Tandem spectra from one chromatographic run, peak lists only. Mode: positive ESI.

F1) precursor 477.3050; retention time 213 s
strong (>30%): 86.097 155.083 199.181 284.125 397.210
medium (5-30%): 84.079 127.087 129.106 130.088 147.112 187.073 197.132 200.184 215.138 218.150 227.177 256.131 268.164 285.131 300.156 307.679 331.236 340.257 355.161 369.217 398.207 440.247 468.240

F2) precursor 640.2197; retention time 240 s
strong (>30%): 542.251 543.257
medium (5-30%): 539.244 544.256 560.263

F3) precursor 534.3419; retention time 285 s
strong (>30%): 362.234
medium (5-30%): 344.223 363.235 534.344
weak (<5%): 326.217 345.227

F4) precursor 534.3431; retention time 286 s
strong (>30%): 362.233 465.253
medium (5-30%): 344.223 363.237 447.241 448.243 466.253 534.342
weak (<5%): 411.223 429.233 430.239 449.249 532.322

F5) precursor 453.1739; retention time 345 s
strong (>30%): 281.098 367.139 453.174
medium (5-30%): 81.070 91.059 111.080 124.993 139.008 195.063 257.065 267.116 282.100 296.121
weak (<5%): 197.065 223.091 451.362

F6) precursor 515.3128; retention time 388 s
strong (>30%): 104.107 459.248
medium (5-30%): 146.983 313.273 460.251
weak (<5%): 314.276

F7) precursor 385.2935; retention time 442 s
strong (>30%): 385.292
medium (5-30%): 123.041 327.157
weak (<5%): 139.110

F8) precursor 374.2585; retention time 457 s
strong (>30%): 131.002 319.196 337.206
medium (5-30%): 81.072 149.012 167.021 197.119 206.125 320.201 338.214 355.216
weak (<5%): 93.069 109.104 119.086 123.119 132.005 133.099 135.120 161.130 163.147 263.237 323.181 337.274 339.207

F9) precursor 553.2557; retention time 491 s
strong (>30%): 553.256
medium (5-30%): 128.955 419.175
weak (<5%): 123.041 132.987 158.964 200.953 551.280

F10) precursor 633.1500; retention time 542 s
strong (>30%): 633.149
medium (5-30%): 226.951
weak (<5%): 90.978 123.050 128.952 158.966 216.922 223.061 226.878 281.054 294.863 299.059 300.065 301.061 301.213 327.142 357.064 373.102

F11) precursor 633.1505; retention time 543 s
strong (>30%): 633.150
medium (5-30%): 158.964 226.952 294.869
weak (<5%): 90.975 175.032 181.084 191.070 200.951 209.122 216.923 226.881 294.941 357.067 430.830 631.417 631.485

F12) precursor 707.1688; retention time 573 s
strong (>30%): 707.167
medium (5-30%): 158.965 174.954 200.954 226.953
weak (<5%): 90.974 197.081 216.920 227.955 300.899 336.931 369.187 370.882 429.199 437.199 705.509

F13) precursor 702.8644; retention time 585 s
strong (>30%): 226.953
medium (5-30%): 90.977 158.966 200.954 216.923 228.958 294.860 294.941 362.928 430.916
weak (<5%): 123.042 181.083 195.098 237.105 281.136 336.931 352.926 360.323

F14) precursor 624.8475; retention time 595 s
strong (>30%): 622.029
medium (5-30%): 158.964 200.951 216.923 226.951 540.007 623.032

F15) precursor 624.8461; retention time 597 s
strong (>30%): 622.029
medium (5-30%): 158.963 200.952 216.923 226.952 540.007 623.033
weak (<5%): 393.972 475.999 477.995 558.014

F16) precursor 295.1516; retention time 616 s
strong (>30%): 90.977 158.964 237.110
medium (5-30%): 159.006 179.069 221.117 226.950 235.092 236.097 238.118 293.135 295.152
weak (<5%): 123.043 163.002 180.073 181.087

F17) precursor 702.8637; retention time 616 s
strong (>30%): 226.952
medium (5-30%): 90.976 158.964 362.924 699.492
weak (<5%): 200.951 216.923 227.954

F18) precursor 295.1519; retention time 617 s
strong (>30%): 90.977 158.964
medium (5-30%): 179.068 195.099 226.951 235.094 237.108 293.136
weak (<5%): 172.085 221.113

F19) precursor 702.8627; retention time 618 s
strong (>30%): 226.951
medium (5-30%): 90.977 158.964 216.922 362.929 430.908 699.489
weak (<5%): 200.952 227.954 294.936

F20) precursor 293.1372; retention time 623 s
strong (>30%): 90.977 158.963
medium (5-30%): 123.040 179.066 226.952 235.096 237.112 291.120 291.163 293.138
weak (<5%): 108.986

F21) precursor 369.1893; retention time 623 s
strong (>30%): 80.949 88.076 102.093 123.043 163.075 184.888 200.201 209.077 223.097 237.114 284.296
medium (5-30%): 135.005 137.056 367.170

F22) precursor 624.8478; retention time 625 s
strong (>30%): 226.953 622.028
medium (5-30%): 90.977 158.965 200.953 216.923 218.920 540.004 623.031
weak (<5%): 352.895 477.991

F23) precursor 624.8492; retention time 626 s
strong (>30%): 226.951 622.028
medium (5-30%): 90.978 158.964 200.952 216.922 218.921 540.006 558.014 623.034
weak (<5%): 123.041 351.960 352.897 413.979 477.986 541.010 621.418 622.422

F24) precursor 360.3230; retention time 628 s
strong (>30%): 90.977 158.964
medium (5-30%): 226.952

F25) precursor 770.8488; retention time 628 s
strong (>30%): 226.952
medium (5-30%): 158.965 200.951 216.923 362.926 430.912
weak (<5%): 123.041 195.101 227.955 352.897

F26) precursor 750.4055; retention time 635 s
strong (>30%): 709.380 710.383 711.380
medium (5-30%): 226.953 712.382
weak (<5%): 158.965 216.921 713.386

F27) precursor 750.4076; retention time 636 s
strong (>30%): 709.380 710.384 711.380
medium (5-30%): 226.952 712.382
weak (<5%): 216.923 713.385

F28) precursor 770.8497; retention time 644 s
strong (>30%): 226.951
medium (5-30%): 90.978 158.964 294.940 362.927 430.914
weak (<5%): 200.952 218.918 227.955 498.899

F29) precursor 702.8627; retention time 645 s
strong (>30%): 226.952
medium (5-30%): 90.977 158.964 294.937 362.926
weak (<5%): 227.957 430.911

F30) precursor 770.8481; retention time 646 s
strong (>30%): 226.951
medium (5-30%): 158.964 216.924 294.940 362.925 430.914
weak (<5%): 132.987 200.953 227.955

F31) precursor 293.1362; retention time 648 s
strong (>30%): 90.977 158.965
medium (5-30%): 179.068 205.086 226.950 235.094 237.111 293.139
weak (<5%): 195.100 223.093 291.120 291.160

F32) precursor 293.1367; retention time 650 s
strong (>30%): 90.977 158.965
medium (5-30%): 179.069 226.954 235.092 237.111 293.139
weak (<5%): 123.042 231.009 235.131

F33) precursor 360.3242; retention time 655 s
strong (>30%): 90.977 158.964
medium (5-30%): 226.955

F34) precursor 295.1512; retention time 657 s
strong (>30%): 90.977 158.963
medium (5-30%): 179.071 195.098 226.951 235.098 237.109 293.132
weak (<5%): 123.041 163.073 295.150

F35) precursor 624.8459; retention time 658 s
strong (>30%): 158.965 216.923 226.951 622.029
medium (5-30%): 90.977 200.954 218.920 352.895 477.989 540.008 558.021 623.035
weak (<5%): 80.949 123.040 181.083 197.077 285.008 336.931 354.894 362.922 420.885 455.984

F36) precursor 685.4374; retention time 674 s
strong (>30%): 685.437
weak (<5%): 226.953

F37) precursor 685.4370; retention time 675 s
strong (>30%): 685.437

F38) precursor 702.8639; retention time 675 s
strong (>30%): 226.952
medium (5-30%): 158.965 362.927 430.913
weak (<5%): 90.978 227.958 294.939

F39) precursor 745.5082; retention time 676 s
strong (>30%): 83.061 200.953 226.952 336.929
medium (5-30%): 158.965 216.922 404.914 685.435 686.437 709.385
weak (<5%): 84.063 90.978 123.042 181.082 201.958 205.042 268.945 362.927 430.914 472.908 687.445 743.669

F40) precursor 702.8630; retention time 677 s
strong (>30%): 226.952
medium (5-30%): 90.977 158.965 362.926 430.913
weak (<5%): 294.940

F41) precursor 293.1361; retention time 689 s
strong (>30%): 90.977 158.965
medium (5-30%): 123.044 179.068 226.951 235.095 237.110 291.156 293.135
weak (<5%): 180.072 235.129

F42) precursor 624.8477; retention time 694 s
strong (>30%): 158.965 216.924 226.952 622.026
medium (5-30%): 90.977 123.042 200.951 218.918 237.109 352.897 540.003 623.030
weak (<5%): 80.948 159.038 336.926 354.897 362.928 413.974 415.974 420.888 423.171 475.991 477.987

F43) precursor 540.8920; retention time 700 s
strong (>30%): 200.952
medium (5-30%): 90.977 123.042 132.987 158.965 181.082 205.046 226.951 237.110 256.263 284.291 293.135 295.151 311.293 312.299 539.285
weak (<5%): 193.085 195.097 231.106 265.105 267.117 282.281 283.259 309.162 336.929 349.192 353.194 538.273

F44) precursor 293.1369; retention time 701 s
strong (>30%): 90.977 158.965
medium (5-30%): 179.069 195.101 226.952 235.097 237.110 293.134
weak (<5%): 291.118 291.157

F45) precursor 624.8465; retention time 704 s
strong (>30%): 158.964 216.923 226.952 622.031
medium (5-30%): 90.978 200.953 218.920 237.113 352.897 540.005 623.029
weak (<5%): 80.951 137.062 181.083 195.100 209.082 217.081 221.114 253.104 477.990 558.022 621.416

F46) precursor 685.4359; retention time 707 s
strong (>30%): 685.439
medium (5-30%): 123.041 158.964 216.922 226.951
weak (<5%): 90.976 121.063 137.059 165.052 181.084 193.086 195.101 200.950 209.080 218.919 239.097 249.112 263.122 283.155 336.926 343.222 351.182 353.167 369.200 383.204 404.917 683.630

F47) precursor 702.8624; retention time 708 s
strong (>30%): 226.951
medium (5-30%): 90.977 158.964 294.940 362.926
weak (<5%): 227.956 430.912

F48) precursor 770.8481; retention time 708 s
strong (>30%): 226.952
medium (5-30%): 90.977 158.964 294.938 362.926 430.913
weak (<5%): 227.954 498.903

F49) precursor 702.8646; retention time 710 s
strong (>30%): 226.952
medium (5-30%): 90.978 158.965 362.927 430.913
weak (<5%): 227.957

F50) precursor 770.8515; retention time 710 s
strong (>30%): 226.952
medium (5-30%): 158.965 294.938 362.925 430.914
weak (<5%): 90.978 200.951 227.956

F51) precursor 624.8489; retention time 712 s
strong (>30%): 158.965 226.953 622.030
medium (5-30%): 90.977 123.042 200.952 216.924 218.920 352.899 540.006 623.033
weak (<5%): 80.948 137.056 209.077 237.106 288.154 353.915 477.984

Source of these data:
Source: Mus musculus
Acquired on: maXis
Preparation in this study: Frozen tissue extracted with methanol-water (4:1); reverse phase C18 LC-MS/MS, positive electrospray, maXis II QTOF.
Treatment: gavage of labeled Phe-CA
Latitude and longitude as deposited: 32.88 N, 117.23 W
Material: colon
Extract: methanol-water (4:1)
Sex: female
Method: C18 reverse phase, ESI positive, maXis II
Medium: normal chow
Project: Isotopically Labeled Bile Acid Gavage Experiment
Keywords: bile acids, stable isotope labeling
Accession: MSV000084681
